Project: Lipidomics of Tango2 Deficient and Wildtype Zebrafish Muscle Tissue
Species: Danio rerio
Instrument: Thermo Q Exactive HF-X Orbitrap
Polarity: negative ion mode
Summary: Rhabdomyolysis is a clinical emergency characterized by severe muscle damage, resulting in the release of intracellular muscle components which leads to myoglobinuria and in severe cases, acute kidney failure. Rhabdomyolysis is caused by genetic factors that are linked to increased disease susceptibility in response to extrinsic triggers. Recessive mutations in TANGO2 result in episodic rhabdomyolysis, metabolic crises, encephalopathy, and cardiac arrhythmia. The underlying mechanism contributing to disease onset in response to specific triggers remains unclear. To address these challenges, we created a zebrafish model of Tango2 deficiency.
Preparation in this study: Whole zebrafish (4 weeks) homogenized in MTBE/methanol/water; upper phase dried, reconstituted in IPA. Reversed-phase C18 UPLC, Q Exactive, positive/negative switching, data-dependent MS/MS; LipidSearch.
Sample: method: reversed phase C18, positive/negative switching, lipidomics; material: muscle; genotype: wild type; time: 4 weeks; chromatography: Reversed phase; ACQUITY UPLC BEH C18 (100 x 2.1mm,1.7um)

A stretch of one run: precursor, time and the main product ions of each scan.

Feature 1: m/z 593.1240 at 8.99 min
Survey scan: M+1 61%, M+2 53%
<peaks>
1) 89.042 : 1000
2) 593.123 : 454
3) 340.984 : 230
4) 60.934 : 111
5) 415.000 : 76
6) 431.033 : 60
7) 223.028 : 55
8) 562.507 : 50
</peaks>

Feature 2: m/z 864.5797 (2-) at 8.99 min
<peaks>
1) 436.021 : 1000
2) 435.018 : 831
3) 327.233 : 787
4) 702.574 : 719
5) 638.787 : 647
6) 615.626 : 615
7) 368.957 : 604
8) 539.848 : 601
9) 337.616 : 593
10) 213.013 : 581
11) 362.287 : 563
12) 397.434 : 562
13) 483.972 : 504
14) 137.185 : 500
</peaks>

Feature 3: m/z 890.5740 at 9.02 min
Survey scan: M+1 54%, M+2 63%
<peaks>
1) 327.234 : 1000
2) 283.243 : 745
3) 355.265 : 653
4) 78.958 : 429
5) 168.043 : 410
6) 224.070 : 344
7) 702.601 : 206
8) 311.276 : 158
9) 135.103 : 132
10) 206.232 : 129
11) 143.166 : 123
12) 61.988 : 123
13) 111.033 : 115
</peaks>

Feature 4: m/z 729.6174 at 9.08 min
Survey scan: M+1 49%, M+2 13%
<peaks>
1) 60.935 : 1000
2) 60.931 : 956
3) 705.534 : 493
4) 51.941 : 450
</peaks>

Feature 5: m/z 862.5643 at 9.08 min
<peaks>
1) 60.937 : 1000
2) 705.009 : 829
3) 213.015 : 625
4) 435.027 : 409
5) 72.930 : 393
6) 324.870 : 392
7) 87.886 : 388
8) 182.833 : 376
9) 118.874 : 351
10) 112.897 : 342
</peaks>

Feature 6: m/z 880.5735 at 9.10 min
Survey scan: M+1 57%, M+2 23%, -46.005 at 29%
<peaks>
1) 277.218 : 1000
2) 335.260 : 432
3) 152.995 : 192
4) 78.958 : 182
5) 329.248 : 80
6) 277.251 : 72
7) 820.548 : 65
8) 701.966 : 54
9) 61.987 : 50
10) 701.844 : 50
11) 244.981 : 41
</peaks>

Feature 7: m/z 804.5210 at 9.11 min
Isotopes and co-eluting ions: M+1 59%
<peaks>
1) 349.276 : 1000
2) 255.233 : 777
3) 327.233 : 678
4) 275.200 : 428
5) 78.958 : 283
6) 60.935 : 276
7) 283.244 : 263
8) 267.234 : 240
9) 281.251 : 162
10) 702.127 : 152
11) 702.007 : 136
12) 268.240 : 129
13) 277.217 : 127
14) 196.038 : 117
</peaks>

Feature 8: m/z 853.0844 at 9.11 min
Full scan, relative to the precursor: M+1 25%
<peaks>
1) 853.086 : 1000
2) 61.987 : 328
3) 304.238 : 324
4) 279.233 : 260
5) 60.933 : 258
6) 60.930 : 224
7) 702.126 : 213
8) 213.015 : 211
9) 327.233 : 164
10) 195.954 : 142
11) 78.958 : 141
12) 692.301 : 131
13) 73.074 : 109
</peaks>

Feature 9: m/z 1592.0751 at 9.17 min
<peaks>
1) 279.234 : 1000
2) 327.233 : 720
3) 275.200 : 338
4) 283.242 : 262
5) 786.508 : 223
6) 301.653 : 195
7) 140.011 : 177
8) 702.645 : 167
9) 702.762 : 154
10) 281.247 : 153
11) 303.233 : 146
12) 476.280 : 146
13) 1539.570 : 125
14) 476.194 : 120
</peaks>

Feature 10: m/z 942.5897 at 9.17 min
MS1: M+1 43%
<peaks>
1) 347.260 : 1000
2) 327.234 : 749
3) 701.762 : 244
4) 828.219 : 206
5) 125.905 : 172
6) 78.958 : 161
7) 411.182 : 155
8) 236.855 : 154
</peaks>

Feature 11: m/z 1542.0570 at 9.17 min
<peaks>
1) 279.234 : 1000
2) 275.202 : 940
3) 281.249 : 792
4) 327.230 : 428
5) 283.243 : 276
6) 277.216 : 228
7) 196.038 : 201
8) 301.706 : 199
9) 786.516 : 188
10) 140.012 : 161
11) 701.838 : 145
12) 184.055 : 134
13) 1141.981 : 130
14) 1340.372 : 121
</peaks>

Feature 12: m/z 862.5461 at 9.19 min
<peaks>
1) 60.935 : 1000
2) 702.047 : 633
3) 213.018 : 429
4) 458.106 : 428
5) 377.453 : 395
6) 309.218 : 361
7) 346.399 : 344
8) 580.231 : 333
9) 120.980 : 328
10) 659.049 : 328
</peaks>

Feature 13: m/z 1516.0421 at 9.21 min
<peaks>
1) 275.202 : 1000
2) 281.249 : 666
3) 736.498 : 155
4) 478.294 : 80
5) 711.186 : 80
6) 140.011 : 75
7) 196.038 : 48
8) 281.216 : 43
9) 231.211 : 40
</peaks>

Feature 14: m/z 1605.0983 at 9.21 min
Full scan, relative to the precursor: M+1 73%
<peaks>
1) 255.234 : 1000
2) 301.218 : 825
3) 764.527 : 307
4) 765.532 : 255
5) 302.219 : 222
6) 257.226 : 207
7) 256.236 : 187
8) 711.690 : 183
9) 301.715 : 99
10) 841.565 : 64
11) 168.042 : 56
12) 742.490 : 55
13) 575.995 : 55
14) 1500.782 : 55
</peaks>

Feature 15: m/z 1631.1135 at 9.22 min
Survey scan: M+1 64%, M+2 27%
<peaks>
1) 301.218 : 1000
2) 281.249 : 569
3) 255.234 : 566
4) 302.219 : 275
5) 279.231 : 274
6) 303.231 : 210
7) 790.545 : 210
8) 256.235 : 191
9) 711.700 : 191
10) 257.226 : 187
11) 765.531 : 164
12) 764.525 : 136
13) 282.251 : 126
14) 224.070 : 120
</peaks>

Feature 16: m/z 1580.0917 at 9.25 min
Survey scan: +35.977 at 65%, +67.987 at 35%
<peaks>
1) 255.233 : 1000
2) 279.233 : 838
3) 301.215 : 590
4) 253.216 : 499
5) 764.528 : 343
6) 281.247 : 273
7) 277.217 : 265
8) 348.325 : 164
9) 231.635 : 158
10) 244.767 : 155
11) 114.852 : 139
12) 266.291 : 135
</peaks>

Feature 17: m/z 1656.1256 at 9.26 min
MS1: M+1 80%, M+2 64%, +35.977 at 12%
<peaks>
1) 281.249 : 1000
2) 301.218 : 859
3) 790.546 : 370
4) 279.231 : 200
5) 712.431 : 200
6) 257.226 : 198
7) 255.231 : 109
8) 224.068 : 99
9) 303.233 : 89
10) 668.732 : 82
11) 191.926 : 81
12) 419.404 : 79
13) 542.006 : 77
14) 1441.666 : 77
</peaks>

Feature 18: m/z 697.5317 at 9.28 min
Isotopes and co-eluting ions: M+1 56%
<peaks>
1) 78.958 : 1000
2) 168.043 : 792
3) 697.530 : 361
4) 60.937 : 44
</peaks>

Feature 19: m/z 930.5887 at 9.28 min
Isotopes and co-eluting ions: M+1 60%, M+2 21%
<peaks>
1) 335.259 : 1000
2) 327.233 : 803
3) 283.245 : 346
4) 702.230 : 176
5) 778.587 : 98
6) 239.845 : 92
7) 168.043 : 89
8) 509.604 : 89
9) 622.494 : 88
10) 82.097 : 85
11) 224.069 : 79
</peaks>

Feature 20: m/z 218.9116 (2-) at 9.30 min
<peaks>
1) 174.990 : 1000
2) 199.000 : 994
3) 178.992 : 742
4) 198.982 : 601
5) 170.987 : 552
6) 190.992 : 420
7) 175.038 : 409
8) 60.934 : 362
9) 132.990 : 349
10) 60.937 : 259
11) 154.992 : 233
12) 127.349 : 208
13) 109.578 : 191
14) 55.755 : 180
</peaks>

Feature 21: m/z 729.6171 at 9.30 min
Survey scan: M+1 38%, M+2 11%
<peaks>
1) 60.943 : 1000
2) 711.760 : 985
3) 711.626 : 722
4) 268.984 : 471
5) 81.992 : 451
6) 139.061 : 446
7) 569.764 : 443
8) 322.102 : 435
9) 100.000 : 388
</peaks>

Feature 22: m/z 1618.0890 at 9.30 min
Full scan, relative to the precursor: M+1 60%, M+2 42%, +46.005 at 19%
<peaks>
1) 215.239 : 1000
2) 327.233 : 530
3) 305.249 : 448
4) 329.247 : 278
5) 283.241 : 240
6) 301.217 : 214
7) 215.214 : 204
8) 140.012 : 182
9) 303.232 : 144
10) 301.655 : 141
11) 812.527 : 109
12) 281.247 : 95
13) 425.311 : 94
14) 748.763 : 87
</peaks>

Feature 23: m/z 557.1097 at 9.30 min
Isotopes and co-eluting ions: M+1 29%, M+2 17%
<peaks>
1) 89.042 : 1000
2) 215.227 : 137
3) 96.992 : 49
</peaks>

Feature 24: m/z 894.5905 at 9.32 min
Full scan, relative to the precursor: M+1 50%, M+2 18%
<peaks>
1) 277.218 : 1000
2) 349.276 : 460
3) 112.985 : 100
4) 701.639 : 91
5) 78.958 : 85
6) 277.250 : 74
7) 277.184 : 52
8) 149.098 : 44
9) 189.031 : 41
</peaks>

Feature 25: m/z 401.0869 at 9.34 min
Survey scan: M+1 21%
<peaks>
1) 96.992 : 1000
2) 155.014 : 979
3) 105.017 : 709
4) 175.020 : 459
5) 133.012 : 362
6) 94.996 : 276
7) 135.008 : 146
8) 153.018 : 103
9) 309.040 : 88
10) 329.046 : 82
11) 231.013 : 82
12) 167.036 : 78
13) 115.001 : 73
14) 211.006 : 69
</peaks>

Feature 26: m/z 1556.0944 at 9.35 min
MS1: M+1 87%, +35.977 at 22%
<peaks>
1) 255.233 : 1000
2) 277.218 : 734
3) 740.524 : 278
4) 279.231 : 75
5) 253.217 : 45
</peaks>

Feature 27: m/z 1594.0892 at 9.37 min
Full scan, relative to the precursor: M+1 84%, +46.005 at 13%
<peaks>
1) 305.248 : 1000
2) 327.230 : 856
3) 301.215 : 670
4) 329.246 : 469
5) 702.044 : 371
6) 303.232 : 356
7) 279.231 : 346
8) 283.242 : 335
9) 812.524 : 331
10) 140.011 : 288
11) 277.216 : 258
12) 168.066 : 244
13) 720.193 : 214
14) 149.835 : 214
</peaks>

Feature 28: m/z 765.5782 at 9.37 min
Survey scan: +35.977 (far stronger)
<peaks>
1) 279.233 : 1000
2) 78.958 : 537
3) 168.043 : 519
4) 277.218 : 357
5) 281.249 : 351
6) 255.233 : 319
7) 705.556 : 224
8) 256.237 : 152
9) 302.221 : 142
10) 301.218 : 128
11) 257.228 : 69
12) 258.231 : 55
13) 60.936 : 52
14) 701.884 : 46
</peaks>

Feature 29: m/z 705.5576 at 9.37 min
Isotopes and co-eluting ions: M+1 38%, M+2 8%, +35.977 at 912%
<peaks>
1) 78.958 : 1000
2) 168.043 : 774
3) 705.556 : 372
</peaks>

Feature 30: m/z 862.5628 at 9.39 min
<peaks>
1) 213.015 : 1000
2) 60.936 : 934
3) 701.064 : 732
4) 301.711 : 676
5) 848.944 : 629
6) 113.890 : 416
</peaks>

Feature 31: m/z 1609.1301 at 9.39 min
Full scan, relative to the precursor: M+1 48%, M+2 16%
<peaks>
1) 277.218 : 1000
2) 279.233 : 996
3) 281.249 : 815
4) 766.536 : 264
5) 767.542 : 261
6) 278.221 : 251
7) 280.236 : 229
8) 282.253 : 227
9) 168.043 : 70
10) 224.068 : 68
11) 279.202 : 64
12) 701.300 : 54
13) 404.011 : 47
14) 188.584 : 46
</peaks>

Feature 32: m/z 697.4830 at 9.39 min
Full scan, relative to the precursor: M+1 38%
<peaks>
1) 277.218 : 1000
2) 255.233 : 662
3) 78.958 : 163
4) 168.042 : 107
5) 60.937 : 66
6) 125.001 : 56
</peaks>

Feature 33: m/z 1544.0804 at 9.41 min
<peaks>
1) 303.234 : 1000
2) 279.233 : 844
3) 281.248 : 341
4) 710.314 : 209
5) 277.216 : 206
6) 241.216 : 186
7) 762.509 : 183
8) 301.215 : 173
9) 255.232 : 166
10) 329.246 : 110
11) 259.242 : 92
12) 140.011 : 75
13) 267.232 : 70
14) 852.776 : 62
</peaks>

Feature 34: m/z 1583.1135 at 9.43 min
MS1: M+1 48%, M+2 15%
<peaks>
1) 277.218 : 1000
2) 255.233 : 393
3) 281.249 : 347
4) 278.221 : 251
5) 740.526 : 97
6) 767.545 : 96
7) 279.233 : 89
8) 766.543 : 89
9) 282.253 : 87
10) 256.237 : 87
11) 741.533 : 82
12) 168.043 : 53
</peaks>

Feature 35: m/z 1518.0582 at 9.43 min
<peaks>
1) 301.217 : 1000
2) 303.234 : 706
3) 255.233 : 643
4) 281.249 : 567
5) 279.234 : 531
6) 257.228 : 221
7) 762.514 : 176
8) 140.011 : 156
9) 709.870 : 141
10) 196.038 : 112
11) 736.498 : 103
12) 277.216 : 89
13) 275.199 : 82
14) 253.216 : 74
</peaks>

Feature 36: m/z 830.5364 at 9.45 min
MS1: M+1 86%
<peaks>
1) 349.275 : 1000
2) 301.218 : 515
3) 278.221 : 167
4) 282.252 : 152
5) 279.227 : 143
6) 277.219 : 143
7) 301.705 : 136
8) 257.228 : 132
9) 78.958 : 120
10) 140.011 : 111
11) 702.159 : 109
12) 281.249 : 97
13) 60.938 : 94
14) 60.935 : 88
</peaks>

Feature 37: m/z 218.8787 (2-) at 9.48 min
<peaks>
1) 174.989 : 1000
2) 199.000 : 786
3) 178.992 : 422
4) 198.982 : 379
5) 170.988 : 346
6) 190.993 : 304
7) 60.944 : 243
8) 60.941 : 207
9) 82.466 : 180
10) 51.613 : 177
11) 239.794 : 169
12) 55.750 : 169
13) 66.557 : 167
14) 162.936 : 165
</peaks>

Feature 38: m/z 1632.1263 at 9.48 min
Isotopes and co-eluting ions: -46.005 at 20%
<peaks>
1) 277.218 : 1000
2) 255.233 : 971
3) 281.249 : 869
4) 327.231 : 248
5) 766.549 : 233
6) 790.550 : 189
7) 711.860 : 150
8) 168.043 : 119
9) 301.215 : 109
10) 283.242 : 90
11) 176.407 : 89
12) 1462.710 : 84
13) 118.139 : 82
14) 661.305 : 80
</peaks>

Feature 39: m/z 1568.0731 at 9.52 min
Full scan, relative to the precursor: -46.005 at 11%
<peaks>
1) 301.218 : 1000
2) 281.249 : 898
3) 257.227 : 200
4) 255.234 : 190
5) 762.510 : 156
6) 711.145 : 106
7) 301.709 : 96
8) 478.295 : 87
9) 140.011 : 85
10) 196.037 : 78
</peaks>

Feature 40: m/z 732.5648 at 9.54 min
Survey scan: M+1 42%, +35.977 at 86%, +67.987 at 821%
<peaks>
1) 89.023 : 1000
2) 59.013 : 976
3) 326.271 : 539
4) 71.013 : 435
5) 101.024 : 352
6) 119.034 : 303
7) 113.023 : 180
8) 225.222 : 178
9) 60.944 : 160
10) 712.247 : 148
11) 712.376 : 114
12) 301.217 : 100
13) 179.055 : 89
14) 271.229 : 62
</peaks>

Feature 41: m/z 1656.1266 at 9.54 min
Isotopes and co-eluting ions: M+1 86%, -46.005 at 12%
<peaks>
1) 255.233 : 1000
2) 327.233 : 348
3) 790.541 : 286
4) 283.244 : 138
5) 480.313 : 64
6) 168.042 : 41
</peaks>

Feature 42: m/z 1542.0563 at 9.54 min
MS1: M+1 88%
<peaks>
1) 301.217 : 1000
2) 255.233 : 985
3) 736.496 : 205
4) 257.228 : 200
5) 710.613 : 157
6) 452.278 : 101
7) 140.011 : 85
8) 196.038 : 78
9) 255.205 : 61
10) 281.248 : 53
11) 964.908 : 40
</peaks>

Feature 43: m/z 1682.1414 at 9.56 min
<peaks>
1) 281.249 : 1000
2) 255.233 : 636
3) 327.234 : 548
4) 215.233 : 484
5) 283.244 : 253
6) 816.557 : 229
7) 790.537 : 216
8) 168.043 : 77
9) 281.217 : 69
10) 224.068 : 66
11) 480.310 : 62
12) 279.234 : 60
13) 255.205 : 46
14) 1609.225 : 42
</peaks>

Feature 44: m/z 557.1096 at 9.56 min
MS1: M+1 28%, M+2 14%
<peaks>
1) 89.042 : 1000
2) 93.017 : 44
3) 96.991 : 43
</peaks>

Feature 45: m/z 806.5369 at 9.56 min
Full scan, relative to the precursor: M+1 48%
<peaks>
1) 349.275 : 1000
2) 277.218 : 394
3) 255.233 : 190
4) 78.958 : 139
5) 327.234 : 97
6) 152.995 : 83
7) 283.243 : 64
8) 702.635 : 49
9) 60.933 : 41
10) 196.039 : 41
</peaks>

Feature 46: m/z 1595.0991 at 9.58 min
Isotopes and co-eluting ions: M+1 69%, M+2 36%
<peaks>
1) 281.249 : 1000
2) 301.217 : 712
3) 303.234 : 685
4) 711.687 : 508
5) 255.231 : 460
6) 301.710 : 355
7) 327.231 : 352
8) 305.246 : 333
9) 241.216 : 318
10) 279.233 : 294
11) 304.236 : 267
12) 257.226 : 245
13) 302.219 : 232
14) 168.042 : 232
</peaks>

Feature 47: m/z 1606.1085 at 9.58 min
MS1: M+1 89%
<peaks>
1) 255.233 : 1000
2) 277.218 : 601
3) 327.235 : 395
4) 740.527 : 276
5) 283.242 : 190
6) 790.551 : 170
7) 480.316 : 112
8) 168.042 : 77
9) 702.194 : 72
10) 253.215 : 72
11) 1315.966 : 71
12) 224.068 : 68
13) 279.232 : 67
14) 239.254 : 60
</peaks>

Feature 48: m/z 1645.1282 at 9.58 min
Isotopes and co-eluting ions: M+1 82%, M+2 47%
<peaks>
1) 301.219 : 1000
2) 327.234 : 950
3) 255.234 : 824
4) 269.249 : 809
5) 301.708 : 632
6) 712.481 : 477
7) 283.241 : 431
8) 329.248 : 395
9) 331.264 : 366
10) 778.545 : 266
11) 790.547 : 264
12) 270.250 : 225
13) 224.070 : 221
14) 779.546 : 217
</peaks>

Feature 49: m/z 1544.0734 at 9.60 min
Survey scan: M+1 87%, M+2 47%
<peaks>
1) 277.218 : 1000
2) 279.233 : 542
3) 281.249 : 513
4) 738.513 : 140
5) 255.233 : 113
6) 196.038 : 51
7) 140.011 : 49
</peaks>

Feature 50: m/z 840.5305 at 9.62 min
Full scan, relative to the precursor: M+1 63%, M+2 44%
<peaks>
1) 255.233 : 1000
2) 327.231 : 684
3) 283.245 : 417
4) 78.958 : 260
5) 60.934 : 201
6) 270.252 : 198
7) 60.937 : 182
8) 702.301 : 165
9) 224.067 : 151
10) 773.757 : 144
11) 303.228 : 142
12) 731.620 : 132
13) 269.249 : 131
14) 168.041 : 124
</peaks>

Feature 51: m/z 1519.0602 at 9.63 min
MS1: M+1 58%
<peaks>
1) 277.218 : 1000
2) 255.233 : 537
3) 278.221 : 257
4) 256.237 : 130
5) 713.497 : 80
6) 712.493 : 77
7) 140.011 : 58
8) 452.276 : 51
</peaks>

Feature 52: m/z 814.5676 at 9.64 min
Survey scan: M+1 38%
<peaks>
1) 279.233 : 1000
2) 277.218 : 464
3) 267.233 : 403
4) 269.249 : 402
5) 305.251 : 138
6) 265.219 : 138
7) 60.937 : 118
8) 301.704 : 115
9) 329.249 : 104
10) 331.266 : 95
11) 78.958 : 90
12) 140.011 : 84
13) 281.248 : 65
14) 702.033 : 62
</peaks>

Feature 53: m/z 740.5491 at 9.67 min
<peaks>
1) 288.293 : 1000
2) 241.217 : 391
3) 278.222 : 352
4) 277.217 : 336
5) 282.253 : 247
6) 281.250 : 195
7) 279.224 : 138
8) 152.995 : 119
9) 78.958 : 96
10) 283.256 : 79
11) 740.545 : 74
12) 60.937 : 60
</peaks>

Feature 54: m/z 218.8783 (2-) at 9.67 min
<peaks>
1) 174.990 : 1000
2) 178.993 : 617
3) 199.000 : 582
4) 198.982 : 442
5) 60.587 : 404
6) 52.831 : 317
7) 77.398 : 288
8) 175.037 : 273
9) 110.423 : 266
10) 61.942 : 262
11) 152.949 : 246
12) 59.011 : 236
13) 73.262 : 235
14) 227.004 : 235
</peaks>

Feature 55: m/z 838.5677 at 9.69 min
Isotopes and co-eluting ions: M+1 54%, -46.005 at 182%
<peaks>
1) 301.217 : 1000
2) 269.249 : 961
3) 281.249 : 501
4) 78.958 : 487
5) 329.249 : 341
6) 60.938 : 268
7) 277.218 : 264
8) 257.229 : 205
9) 196.895 : 193
10) 331.264 : 192
11) 303.234 : 185
12) 59.013 : 156
13) 702.039 : 139
14) 152.995 : 138
</peaks>

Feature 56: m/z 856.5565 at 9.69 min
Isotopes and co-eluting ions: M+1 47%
<peaks>
1) 349.275 : 1000
2) 281.249 : 300
3) 307.228 : 123
4) 78.958 : 89
5) 327.234 : 77
6) 140.011 : 67
7) 283.244 : 49
8) 60.937 : 47
</peaks>

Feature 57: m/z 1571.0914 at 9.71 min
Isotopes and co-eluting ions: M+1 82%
<peaks>
1) 277.218 : 1000
2) 281.249 : 605
3) 278.221 : 243
4) 282.253 : 141
5) 738.509 : 77
6) 140.011 : 70
7) 739.518 : 64
8) 279.231 : 44
9) 196.038 : 42
</peaks>

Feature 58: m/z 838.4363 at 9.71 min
<peaks>
1) 301.218 : 1000
2) 269.249 : 913
3) 78.958 : 324
4) 257.228 : 228
5) 281.249 : 215
6) 277.217 : 157
7) 196.895 : 117
8) 702.098 : 109
9) 152.995 : 103
10) 60.933 : 103
11) 59.013 : 95
12) 60.936 : 93
13) 303.233 : 86
14) 662.637 : 78
</peaks>

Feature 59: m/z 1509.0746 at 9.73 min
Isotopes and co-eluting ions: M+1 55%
<peaks>
1) 277.218 : 1000
2) 281.249 : 632
3) 278.222 : 244
4) 282.252 : 144
5) 739.521 : 76
6) 140.011 : 61
7) 738.507 : 59
8) 301.656 : 55
9) 702.111 : 54
10) 478.297 : 44
11) 196.038 : 40
</peaks>

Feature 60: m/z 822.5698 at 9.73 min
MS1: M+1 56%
<peaks>
1) 279.233 : 1000
2) 335.259 : 395
3) 78.958 : 122
4) 327.233 : 77
5) 60.939 : 76
6) 277.218 : 72
7) 281.250 : 60
8) 168.043 : 60
9) 701.621 : 59
10) 59.013 : 43
</peaks>

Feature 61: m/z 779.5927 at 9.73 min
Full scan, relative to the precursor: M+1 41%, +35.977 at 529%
<peaks>
1) 78.958 : 1000
2) 168.043 : 894
3) 719.570 : 471
4) 269.249 : 463
5) 301.218 : 389
6) 270.253 : 330
7) 302.221 : 322
8) 61.987 : 130
9) 279.234 : 120
10) 60.933 : 116
11) 224.069 : 104
12) 701.597 : 75
13) 364.254 : 65
14) 257.227 : 65
</peaks>

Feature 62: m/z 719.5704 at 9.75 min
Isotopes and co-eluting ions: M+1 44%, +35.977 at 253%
<peaks>
1) 78.958 : 1000
2) 168.043 : 862
3) 719.572 : 301
4) 255.232 : 89
5) 60.939 : 42
</peaks>

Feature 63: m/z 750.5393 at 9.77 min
<peaks>
1) 301.218 : 1000
2) 227.202 : 805
3) 255.233 : 634
4) 269.249 : 597
5) 257.228 : 260
6) 78.958 : 183
7) 140.011 : 136
8) 466.331 : 127
9) 60.938 : 125
10) 168.043 : 123
11) 59.013 : 97
12) 690.512 : 68
13) 735.423 : 52
14) 289.221 : 48
</peaks>

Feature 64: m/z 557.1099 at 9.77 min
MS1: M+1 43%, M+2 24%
<peaks>
1) 89.042 : 1000
2) 215.218 : 120
3) 96.992 : 53
4) 155.014 : 42
5) 93.017 : 41
</peaks>

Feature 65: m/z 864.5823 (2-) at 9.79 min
<peaks>
1) 435.020 : 1000
2) 269.248 : 940
3) 436.023 : 853
4) 701.738 : 793
5) 327.232 : 759
6) 361.096 : 622
7) 1013.066 : 606
8) 598.492 : 601
9) 838.280 : 583
10) 324.042 : 538
11) 169.313 : 513
12) 313.216 : 476
13) 134.631 : 448
</peaks>

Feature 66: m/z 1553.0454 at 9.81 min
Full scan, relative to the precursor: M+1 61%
<peaks>
1) 281.250 : 1000
2) 327.234 : 939
3) 255.233 : 872
4) 283.243 : 405
5) 328.234 : 311
6) 282.251 : 236
7) 710.017 : 231
8) 256.237 : 217
9) 196.039 : 152
10) 709.878 : 140
11) 140.012 : 135
12) 789.536 : 118
13) 757.547 : 117
14) 418.951 : 109
</peaks>

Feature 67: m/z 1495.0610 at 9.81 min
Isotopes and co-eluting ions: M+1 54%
<peaks>
1) 255.233 : 1000
2) 327.234 : 760
3) 281.249 : 595
4) 283.243 : 418
5) 328.237 : 364
6) 256.235 : 193
7) 709.946 : 193
8) 282.251 : 150
9) 196.038 : 141
10) 140.011 : 132
11) 284.244 : 118
12) 762.520 : 111
13) 763.514 : 108
14) 452.277 : 100
</peaks>

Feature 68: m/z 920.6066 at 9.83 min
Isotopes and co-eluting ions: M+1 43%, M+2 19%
<peaks>
1) 303.234 : 1000
2) 349.275 : 648
3) 78.958 : 135
4) 619.339 : 97
5) 613.206 : 91
6) 88.900 : 88
</peaks>

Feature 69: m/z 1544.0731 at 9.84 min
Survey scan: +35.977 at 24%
<peaks>
1) 255.233 : 1000
2) 327.233 : 846
3) 283.243 : 359
4) 762.508 : 207
5) 452.279 : 118
6) 196.038 : 93
7) 140.011 : 86
8) 710.131 : 70
9) 709.992 : 66
10) 281.247 : 60
11) 229.196 : 44
</peaks>

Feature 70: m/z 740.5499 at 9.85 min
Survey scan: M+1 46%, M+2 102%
<peaks>
1) 288.293 : 1000
2) 241.218 : 342
3) 277.217 : 176
4) 255.233 : 105
5) 710.190 : 87
6) 152.995 : 81
7) 740.551 : 78
8) 78.958 : 57
9) 60.945 : 48
10) 60.942 : 40
</peaks>

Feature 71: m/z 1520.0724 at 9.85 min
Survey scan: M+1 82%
<peaks>
1) 281.249 : 1000
2) 327.234 : 860
3) 255.234 : 533
4) 283.244 : 411
5) 788.531 : 175
6) 140.011 : 135
7) 277.216 : 134
8) 762.512 : 108
9) 709.432 : 105
10) 478.292 : 103
11) 709.576 : 102
12) 196.038 : 89
13) 452.277 : 67
14) 327.194 : 62
</peaks>

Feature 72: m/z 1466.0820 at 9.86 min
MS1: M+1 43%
<peaks>
1) 255.233 : 1000
2) 327.234 : 706
3) 283.242 : 239
4) 256.235 : 223
5) 763.516 : 221
6) 140.011 : 181
7) 328.233 : 177
8) 452.277 : 108
9) 762.503 : 108
10) 876.812 : 57
11) 1117.907 : 57
12) 284.246 : 54
13) 618.686 : 52
14) 327.193 : 51
</peaks>

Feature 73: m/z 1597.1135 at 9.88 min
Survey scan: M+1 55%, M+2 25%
<peaks>
1) 281.249 : 1000
2) 327.233 : 821
3) 255.233 : 387
4) 283.242 : 336
5) 328.235 : 299
6) 269.248 : 260
7) 711.391 : 238
8) 253.216 : 207
9) 282.251 : 188
10) 140.012 : 153
11) 789.535 : 153
12) 788.533 : 142
13) 301.649 : 115
14) 256.235 : 110
</peaks>

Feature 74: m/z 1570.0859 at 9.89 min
<peaks>
1) 327.234 : 1000
2) 255.233 : 727
3) 281.249 : 611
4) 283.243 : 390
5) 788.534 : 163
6) 762.513 : 136
7) 301.709 : 119
8) 140.011 : 105
9) 229.196 : 100
10) 196.037 : 93
11) 452.280 : 89
12) 478.293 : 84
13) 703.451 : 71
14) 371.845 : 69
</peaks>

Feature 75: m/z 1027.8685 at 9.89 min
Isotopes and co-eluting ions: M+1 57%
<peaks>
1) 701.775 : 1000
2) 299.261 : 841
3) 757.641 : 535
4) 284.290 : 521
5) 878.360 : 504
6) 534.792 : 478
</peaks>

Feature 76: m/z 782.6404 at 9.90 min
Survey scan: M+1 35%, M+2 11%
<peaks>
1) 78.958 : 1000
2) 168.043 : 772
3) 722.619 : 519
4) 60.937 : 69
5) 283.267 : 65
6) 281.250 : 53
7) 701.571 : 46
8) 60.940 : 45
9) 255.236 : 41
</peaks>

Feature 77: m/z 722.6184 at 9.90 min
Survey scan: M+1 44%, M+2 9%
<peaks>
1) 78.958 : 1000
2) 168.043 : 754
3) 722.620 : 458
4) 302.223 : 56
5) 301.220 : 55
6) 303.225 : 53
7) 709.360 : 45
</peaks>

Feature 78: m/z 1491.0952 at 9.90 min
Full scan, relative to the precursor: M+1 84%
<peaks>
1) 281.249 : 1000
2) 327.234 : 750
3) 283.244 : 293
4) 788.525 : 223
5) 478.297 : 153
6) 301.708 : 120
7) 140.012 : 107
8) 709.513 : 79
9) 229.195 : 68
10) 709.372 : 67
11) 196.038 : 58
12) 978.202 : 41
13) 687.539 : 40
</peaks>

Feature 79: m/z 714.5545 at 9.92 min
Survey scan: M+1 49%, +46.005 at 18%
<peaks>
1) 59.013 : 1000
2) 89.023 : 947
3) 71.013 : 401
4) 101.023 : 380
5) 119.034 : 330
6) 113.024 : 258
7) 709.574 : 201
8) 534.491 : 189
9) 60.942 : 87
10) 138.157 : 77
11) 552.507 : 75
12) 60.946 : 68
13) 163.906 : 58
14) 400.027 : 56
</peaks>

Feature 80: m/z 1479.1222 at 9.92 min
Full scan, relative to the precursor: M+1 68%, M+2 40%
<peaks>
1) 687.546 : 1000
2) 168.043 : 622
3) 301.219 : 215
4) 255.232 : 163
5) 253.217 : 143
6) 709.729 : 111
7) 302.221 : 78
8) 738.635 : 47
9) 257.228 : 44
10) 716.539 : 44
11) 301.252 : 43
</peaks>

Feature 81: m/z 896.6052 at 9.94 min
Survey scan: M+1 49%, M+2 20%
<peaks>
1) 279.233 : 1000
2) 349.275 : 336
3) 78.958 : 66
4) 702.329 : 64
5) 168.043 : 43
</peaks>

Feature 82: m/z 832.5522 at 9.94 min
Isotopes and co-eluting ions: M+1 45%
<peaks>
1) 283.268 : 1000
2) 327.234 : 641
3) 78.958 : 345
4) 281.249 : 273
5) 152.995 : 260
6) 60.935 : 152
7) 349.275 : 136
8) 702.397 : 122
9) 522.323 : 117
10) 59.013 : 116
11) 182.022 : 95
12) 832.556 : 86
13) 229.196 : 82
14) 303.235 : 61
</peaks>

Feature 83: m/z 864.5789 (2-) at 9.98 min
<peaks>
1) 269.250 : 1000
2) 327.230 : 776
3) 804.560 : 499
4) 435.019 : 285
5) 309.047 : 277
6) 367.395 : 254
7) 702.330 : 242
8) 283.240 : 240
9) 294.475 : 235
10) 1696.536 : 235
11) 953.905 : 219
12) 238.233 : 217
13) 194.596 : 213
14) 166.625 : 204
</peaks>

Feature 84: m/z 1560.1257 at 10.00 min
<peaks>
1) 279.233 : 1000
2) 255.233 : 886
3) 742.541 : 362
4) 711.257 : 144
5) 281.246 : 119
6) 301.710 : 115
7) 253.216 : 105
8) 279.202 : 70
9) 255.205 : 60
10) 1263.565 : 50
11) 168.042 : 42
</peaks>

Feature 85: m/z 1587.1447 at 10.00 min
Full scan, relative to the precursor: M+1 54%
<peaks>
1) 279.234 : 1000
2) 281.249 : 435
3) 255.233 : 395
4) 215.216 : 260
5) 280.236 : 222
6) 768.565 : 132
7) 282.253 : 114
8) 742.545 : 97
9) 743.553 : 85
10) 256.235 : 72
11) 769.568 : 67
12) 215.241 : 55
13) 168.042 : 46
14) 301.705 : 41
</peaks>

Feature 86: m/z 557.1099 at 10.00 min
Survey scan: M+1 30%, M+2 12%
<peaks>
1) 89.042 : 1000
2) 215.215 : 132
3) 96.992 : 51
4) 93.017 : 42
</peaks>

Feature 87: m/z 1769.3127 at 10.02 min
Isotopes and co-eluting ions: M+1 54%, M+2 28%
<peaks>
1) 155.014 : 1000
2) 245.065 : 589
3) 167.036 : 403
4) 133.012 : 275
5) 175.020 : 274
6) 301.655 : 265
7) 709.901 : 253
8) 135.008 : 170
9) 329.045 : 161
10) 401.087 : 144
11) 246.066 : 122
12) 156.017 : 113
13) 367.030 : 102
14) 309.038 : 101
</peaks>

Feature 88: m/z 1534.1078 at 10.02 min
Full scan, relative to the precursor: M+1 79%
<peaks>
1) 255.233 : 1000
2) 279.234 : 666
3) 253.218 : 643
4) 716.526 : 231
5) 742.547 : 167
6) 269.247 : 118
7) 709.880 : 115
8) 301.713 : 95
9) 168.043 : 71
10) 301.218 : 52
11) 1393.844 : 48
12) 1157.464 : 46
</peaks>

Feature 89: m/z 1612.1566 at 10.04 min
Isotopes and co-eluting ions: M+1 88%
<peaks>
1) 279.233 : 1000
2) 281.249 : 738
3) 768.557 : 244
4) 168.043 : 48
</peaks>

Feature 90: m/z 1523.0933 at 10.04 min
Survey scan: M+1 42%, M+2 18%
<peaks>
1) 303.233 : 1000
2) 281.249 : 592
3) 255.233 : 472
4) 304.237 : 272
5) 275.201 : 223
6) 283.264 : 216
7) 282.251 : 161
8) 279.232 : 152
9) 196.037 : 142
10) 709.787 : 129
11) 140.011 : 128
12) 256.235 : 111
13) 241.217 : 99
14) 764.530 : 95
</peaks>

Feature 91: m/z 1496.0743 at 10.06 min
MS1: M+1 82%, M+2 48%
<peaks>
1) 303.233 : 1000
2) 255.233 : 628
3) 275.202 : 591
4) 283.265 : 417
5) 738.512 : 333
6) 140.011 : 152
7) 709.238 : 111
8) 277.215 : 105
9) 259.242 : 88
10) 196.038 : 87
11) 281.248 : 85
12) 480.311 : 77
13) 452.280 : 73
14) 275.174 : 45
</peaks>
